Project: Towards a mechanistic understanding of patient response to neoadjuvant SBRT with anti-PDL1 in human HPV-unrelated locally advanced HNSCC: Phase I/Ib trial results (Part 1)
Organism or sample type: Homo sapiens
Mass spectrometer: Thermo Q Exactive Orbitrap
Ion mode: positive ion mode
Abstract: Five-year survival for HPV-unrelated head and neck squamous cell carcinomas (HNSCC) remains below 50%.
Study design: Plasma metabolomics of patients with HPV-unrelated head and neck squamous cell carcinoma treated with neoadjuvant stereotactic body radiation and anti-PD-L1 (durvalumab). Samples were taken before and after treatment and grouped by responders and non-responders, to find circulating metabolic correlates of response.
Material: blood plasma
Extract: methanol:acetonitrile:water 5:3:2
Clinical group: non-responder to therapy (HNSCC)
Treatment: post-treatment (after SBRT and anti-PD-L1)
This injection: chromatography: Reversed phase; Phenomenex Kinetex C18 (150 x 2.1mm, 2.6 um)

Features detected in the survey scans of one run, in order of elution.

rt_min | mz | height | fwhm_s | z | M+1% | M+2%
1.38 | 180.065 | 6.3e4 | 2 | - | - | -
1.38 | 213.185 | 6.1e4 | 43 | - | - | -
1.38 | 144.982 | 5.7e4 | 4 | - | - | -
1.38 | 186.131 | 5.6e4 | 28 | - | - | -
1.39 | 126.103 | 7.9e4 | 5 | - | - | -
1.39 | 641.107 | 5.7e4 | 4 | - | - | -
1.39 | 168.065 | 5.1e4 | 5 | - | - | -
1.39 | 292.957 | 1.6e5 | 2 | - | - | -
1.39 | 587.193 | 1.5e5 | 9 | - | - | -
1.39 | 166.528 | 7.4e4 | 28 | - | - | -
1.39 | 519.138 | 7.3e4 | 27 | - | - | -
1.40 | 299.061 | 1.1e5 | 60 | - | - | -
1.40 | 205.086 | 7.5e4 | 5 | - | - | -
1.40 | 65.424 | 5.2e4 | 14 | - | - | -
1.40 | 151.112 | 5.1e4 | 3 | - | - | -
1.40 | 181.026 | 4.9e4 | 3 | - | - | -
1.40 | 185.117 | 4.2e4 | 3 | - | - | -
1.40 | 71.050 | 4.1e4 | 3 | - | - | -
1.40 | 153.054 | 3.9e4 | 5 | - | - | -
1.40 | 190.084 | 5.1e4 | 3 | - | - | -
1.40 | 87.056 | 5.0e4 | 9 | - | - | -
1.40 | 156.102 | 4.2e4 | 4 | - | - | -
1.40 | 86.063 | 3.6e4 | 2 | - | - | -
1.41 | 118.050 | 2.1e5 | 7 | - | - | -
1.41 | 87.092 | 9.8e4 | 4 | - | - | -
1.41 | 140.082 | 4.8e4 | 3 | - | - | -
1.41 | 81.070 | 7.1e4 | 5 | - | - | -
1.41 | 73.066 | 6.1e4 | 29 | - | - | -
1.42 | 74.061 | 3.1e5 | 4 | - | - | -
1.42 | 146.045 | 2.6e5 | 23 | - | - | -
1.42 | 90.056 | 2.4e5 | 3 | - | - | -
1.42 | 75.056 | 1.8e5 | 11 | - | - | -
1.42 | 99.056 | 1.5e5 | 53 | - | - | -
1.42 | 915.225 | 1.3e5 | 13 | - | - | -
1.42 | 298.081 | 1.0e5 | 22 | - | - | -
1.42 | 162.065 | 8.8e4 | 8 | - | - | -
1.42 | 346.019 | 8.2e4 | 8 | - | - | -
1.42 | 99.092 | 6.3e4 | 11 | - | - | -
1.42 | 83.050 | 5.4e4 | 3 | - | - | -
1.42 | 171.076 | 4.7e4 | 1 | - | - | -
1.42 | 636.103 | 4.1e4 | 3 | - | - | -
1.42 | 126.055 | 3.3e5 | 12 | - | - | -
1.42 | 84.081 | 3.0e5 | 3 | - | - | -
1.42 | 94.046 | 2.3e5 | 2 | - | - | -
1.42 | 819.272 | 1.9e5 | 7 | - | - | -
1.42 | 86.061 | 1.8e5 | 4 | - | - | -
1.42 | 125.071 | 1.5e5 | 5 | - | - | -
1.42 | 73.399 | 1.3e5 | 3 | - | - | -
1.42 | 103.051 | 1.3e5 | 51 | - | - | -
1.42 | 899.257 | 1.1e5 | 6 | - | - | -
1.42 | 101.060 | 9.6e4 | 54 | - | - | -
1.42 | 656.224 | 9.3e4 | 23 | - | - | -
1.42 | 238.099 | 8.2e4 | 17 | - | - | -
1.42 | 629.152 | 7.1e4 | 10 | - | - | -
1.42 | 271.227 | 6.9e4 | 46 | - | - | -
1.42 | 235.189 | 5.9e4 | 12 | - | - | -
1.42 | 147.065 | 5.8e4 | 6 | - | - | -
1.42 | 123.117 | 5.5e4 | 4 | - | - | -
1.42 | 182.081 | 5.2e4 | 3 | - | - | -
1.42 | 203.102 | 5.1e4 | 3 | - | - | -
1.42 | 269.210 | 4.9e4 | 3 | - | - | -
1.42 | 100.025 | 4.5e4 | 3 | - | - | -
1.42 | 82.066 | 4.3e4 | 8 | - | - | -
1.42 | 159.065 | 3.3e4 | 3 | - | - | -
1.43 | 128.062 | 5.1e4 | 25 | - | - | -
1.43 | 623.135 | 3.2e5 | 9 | 1 | 23 | -
1.43 | 123.055 | 3.1e5 | 1 | - | - | -
1.43 | 125.082 | 9.1e4 | 3 | - | - | -
1.43 | 631.193 | 8.1e4 | 2 | - | - | -
1.43 | 117.066 | 6.5e4 | 6 | - | - | -
1.43 | 170.117 | 6.2e4 | 5 | - | - | -
1.43 | 178.550 | 4.8e4 | 4 | - | - | -
1.44 | 133.069 | 2.9e5 | 16 | - | - | -
1.44 | 607.171 | 1.8e5 | 4 | - | - | -
1.44 | 932.193 | 8.5e4 | 4 | - | - | -
1.44 | 879.283 | 8.5e4 | 12 | - | - | -
1.44 | 108.045 | 8.3e4 | 6 | - | - | -
1.44 | 901.234 | 7.3e4 | 3 | - | - | -
1.44 | 162.112 | 6.3e4 | 6 | - | - | -
1.44 | 123.081 | 5.1e4 | 46 | - | - | -
1.44 | 206.100 | 4.9e4 | 4 | - | - | -
1.44 | 146.060 | 3.6e4 | 3 | - | - | -
1.44 | 75.045 | 3.3e4 | 4 | - | - | -
1.45 | 302.020 | 9.0e4 | 7 | - | - | -
1.45 | 955.200 | 5.3e4 | 5 | - | - | -
1.45 | 147.113 | 4.1e4 | 4 | - | - | -
1.45 | 89.507 | 4.1e4 | 3 | - | - | -
1.45 | 125.096 | 4.0e4 | 6 | - | - | -
1.45 | 209.154 | 3.8e4 | 3 | - | - | -
1.45 | 87.081 | 4.3e4 | 3 | - | - | -
1.45 | 199.169 | 4.1e4 | 4 | - | - | -
1.45 | 126.091 | 4.0e4 | 7 | - | - | -
1.46 | 290.315 | 1.1e5 | 2 | - | - | -
1.46 | 132.085 | 5.5e4 | 12 | - | - | -
1.46 | 111.056 | 1.5e5 | 9 | - | - | -
1.46 | 145.097 | 1.4e5 | 27 | - | - | -
1.46 | 609.146 | 1.2e5 | 12 | - | - | -
1.46 | 702.212 | 1.1e5 | 11 | - | - | -
1.46 | 295.919 | 1.0e5 | 2 | - | - | -
1.46 | 332.048 | 8.7e4 | 3 | - | - | -
1.46 | 173.514 | 7.6e4 | 8 | - | - | -
1.46 | 142.050 | 7.2e4 | 32 | - | - | -
1.46 | 97.029 | 7.2e4 | 12 | - | - | -
1.46 | 144.085 | 6.8e4 | 12 | - | - | -
1.46 | 154.123 | 6.4e4 | 10 | - | - | -
1.46 | 704.211 | 6.0e4 | 5 | - | - | -
1.46 | 194.117 | 5.8e4 | 9 | - | - | -
1.46 | 204.086 | 5.6e4 | 9 | - | - | -
1.46 | 161.067 | 5.6e4 | 2 | - | - | -
1.46 | 151.075 | 5.3e4 | 4 | - | - | -
1.46 | 83.050 | 5.0e4 | 6 | - | - | -
1.46 | 162.076 | 4.7e4 | 11 | - | - | -
1.46 | 214.122 | 4.7e4 | 2 | - | - | -
1.46 | 155.081 | 4.5e4 | 3 | - | - | -
1.46 | 115.087 | 4.2e4 | 7 | - | - | -
1.46 | 75.947 | 3.5e4 | 4 | - | - | -
1.46 | 174.128 | 3.5e4 | 5 | - | - | -
1.46 | 120.066 | 3.3e4 | 2 | - | - | -
1.47 | 124.039 | 3.2e5 | 6 | - | - | -
1.47 | 140.070 | 9.4e4 | 13 | - | - | -
1.47 | 100.051 | 5.9e4 | 9 | - | - | -
1.47 | 97.040 | 2.7e4 | 2 | - | - | -
1.48 | 820.274 | 6.7e4 | 11 | - | - | -
1.48 | 186.112 | 3.9e4 | 4 | - | - | -
1.48 | 98.014 | 5.3e4 | 3 | - | - | -
1.48 | 156.065 | 4.9e4 | 5 | - | - | -
1.48 | 166.050 | 4.8e4 | 2 | - | - | -
1.48 | 159.969 | 4.2e4 | 3 | - | - | -
1.48 | 153.066 | 4.1e4 | 4 | - | - | -
1.48 | 187.133 | 4.0e4 | 3 | - | - | -
1.48 | 213.185 | 3.9e4 | 5 | - | - | -
1.48 | 135.117 | 3.4e4 | 3 | - | - | -
1.49 | 158.037 | 3.0e5 | 20 | - | - | -
1.49 | 293.235 | 2.2e5 | 6 | - | - | -
1.49 | 86.097 | 1.9e5 | 7 | - | - | -
1.49 | 921.193 | 5.9e4 | 4 | - | - | -
1.49 | 191.091 | 5.2e4 | 13 | - | - | -
1.49 | 141.959 | 4.7e4 | 5 | - | - | -
1.49 | 101.035 | 3.5e4 | 5 | - | - | -
1.49 | 241.074 | 3.4e4 | 2 | - | - | -
1.49 | 88.040 | 3.2e5 | 3 | - | - | -
1.49 | 118.050 | 2.8e5 | 6 | - | - | -
1.49 | 85.029 | 1.1e5 | 22 | - | - | -
1.49 | 233.087 | 1.0e5 | 5 | - | - | -
1.49 | 101.048 | 5.8e4 | 2 | - | - | -
1.49 | 126.972 | 5.3e4 | 16 | - | - | -
1.49 | 172.977 | 4.2e4 | 11 | - | - | -
1.49 | 873.186 | 4.0e4 | 7 | - | - | -
1.49 | 171.138 | 3.1e4 | 3 | - | - | -
1.50 | 74.061 | 2.6e5 | 2 | - | - | -
1.50 | 140.070 | 8.5e4 | 4 | - | - | -
1.50 | 227.200 | 8.1e4 | 9 | - | - | -
1.50 | 640.105 | 5.1e4 | 3 | - | - | -
1.50 | 173.117 | 4.6e4 | 5 | - | - | -
1.50 | 73.029 | 2.6e4 | 4 | - | - | -
1.50 | 164.070 | 2.4e4 | 3 | - | - | -
1.50 | 292.958 | 2.4e5 | 2 | - | - | -
1.50 | 290.299 | 1.1e5 | 4 | - | - | -
1.50 | 112.067 | 2.5e4 | 4 | - | - | -
1.51 | 290.313 | 2.6e5 | 2 | - | - | -
1.51 | 295.921 | 2.5e5 | 2 | - | - | -
1.51 | 87.092 | 1.4e5 | 1 | - | - | -
1.51 | 167.070 | 6.6e4 | 16 | - | - | -
1.51 | 163.060 | 4.4e4 | 4 | - | - | -
1.51 | 122.071 | 4.4e4 | 6 | - | - | -
1.51 | 83.038 | 3.9e4 | 3 | - | - | -
1.51 | 223.989 | 3.7e4 | 7 | - | - | -
1.52 | 167.106 | 4.8e4 | 3 | - | - | -
1.52 | 178.550 | 4.1e4 | 4 | - | - | -
1.52 | 214.122 | 3.9e4 | 5 | - | - | -
1.52 | 180.101 | 3.7e4 | 2 | - | - | -
1.52 | 195.138 | 3.1e4 | 3 | - | - | -
1.52 | 80.026 | 2.6e4 | 3 | - | - | -
1.52 | 159.065 | 2.5e4 | 3 | - | - | -
1.52 | 100.025 | 5.1e4 | 11 | - | - | -
1.52 | 139.086 | 4.4e4 | 3 | - | - | -
1.53 | 292.966 | 1.4e5 | 4 | - | - | -
1.53 | 117.055 | 1.1e5 | 8 | - | - | -
1.53 | 159.036 | 5.7e4 | 2 | - | - | -
1.53 | 127.075 | 4.7e4 | 2 | - | - | -
1.53 | 171.101 | 4.3e4 | 5 | - | - | -
1.53 | 138.091 | 2.9e4 | 2 | - | - | -
1.53 | 86.061 | 1.4e5 | 4 | - | - | -
1.53 | 103.059 | 6.1e4 | 7 | - | - | -
1.53 | 94.066 | 3.7e4 | 4 | - | - | -
1.53 | 75.045 | 3.1e4 | 2 | - | - | -
1.54 | 82.538 | 1.6e5 | 15 | - | - | -
1.54 | 147.076 | 1.2e5 | 3 | - | - | -
1.54 | 73.533 | 8.2e4 | 7 | - | - | -
1.54 | 631.193 | 7.7e4 | 6 | - | - | -
1.54 | 932.192 | 6.9e4 | 3 | - | - | -
1.54 | 346.019 | 6.5e4 | 4 | - | - | -
1.54 | 111.092 | 5.8e4 | 4 | - | - | -
1.54 | 232.155 | 4.8e4 | 2 | - | - | -
1.54 | 70.066 | 4.5e4 | 7 | - | - | -
1.54 | 133.097 | 4.4e4 | 16 | - | - | -
1.54 | 120.066 | 4.4e4 | 11 | - | - | -
1.54 | 557.173 | 4.4e4 | 4 | - | - | -
1.54 | 95.061 | 3.1e4 | 2 | - | - | -
1.55 | 761.267 | 1.4e5 | 4 | 1 | 47 | -
